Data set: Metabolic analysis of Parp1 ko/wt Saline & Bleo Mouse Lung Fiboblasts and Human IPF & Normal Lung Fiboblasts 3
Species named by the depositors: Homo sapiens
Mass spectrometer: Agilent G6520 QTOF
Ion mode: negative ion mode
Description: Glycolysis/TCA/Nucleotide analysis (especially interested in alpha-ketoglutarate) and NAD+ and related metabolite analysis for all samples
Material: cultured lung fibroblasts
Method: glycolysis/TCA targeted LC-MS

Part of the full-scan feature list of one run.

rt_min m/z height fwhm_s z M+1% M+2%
22.82 192.959 8.4e2 8 - - -
22.82 276.930 7.7e2 22 - - -
22.83 116.969 1.0e3 71 - - -
22.85 287.908 6.3e2 13 - - -
22.85 259.917 5.9e2 11 - - -
22.87 256.235 1.1e3 19 - - -
22.87 176.982 8.0e2 81 - - -
22.87 212.920 6.7e2 11 - - -
22.87 364.884 6.4e2 8 - - -
22.87 230.911 5.9e2 10 - - -
22.88 260.917 6.0e2 75 - - -
22.90 306.856 7.9e2 63 - - -
22.92 984.007 1.4e3 56 - - -
22.92 192.902 7.2e2 37 - - -
22.92 978.978 7.2e2 143 - - -
22.92 331.917 6.4e2 32 - - -
22.95 270.880 8.3e2 31 - - -
22.95 230.915 5.8e2 15 - - -
22.97 270.932 8.8e2 20 - - -
22.97 364.888 6.5e2 15 - - -
22.97 276.930 6.0e2 5 - - -
22.97 250.980 5.8e2 9 - - -
22.98 248.885 7.3e2 26 - - -
22.98 214.910 7.2e2 8 - - -
22.98 142.019 6.0e2 7 - - -
23.00 171.135 6.2e2 41 - - -
23.02 827.979 9.3e2 9 - - -
23.02 253.216 6.7e2 11 - - -
23.02 693.967 6.1e2 20 - - -
23.03 156.989 8.3e2 33 - - -
23.05 132.939 1.0e3 13 - - -
23.05 314.906 1.0e3 26 - - -
23.05 168.911 6.8e2 41 - - -
23.05 487.283 5.7e2 12 - - -
23.07 1063.018 8.2e2 55 - - -
23.07 281.249 6.1e2 26 - - -
23.07 287.914 5.8e2 13 - - -
23.08 299.002 8.3e2 18 - - -
23.08 338.986 7.8e2 10 - - -
23.08 1007.997 6.3e2 30 - - -
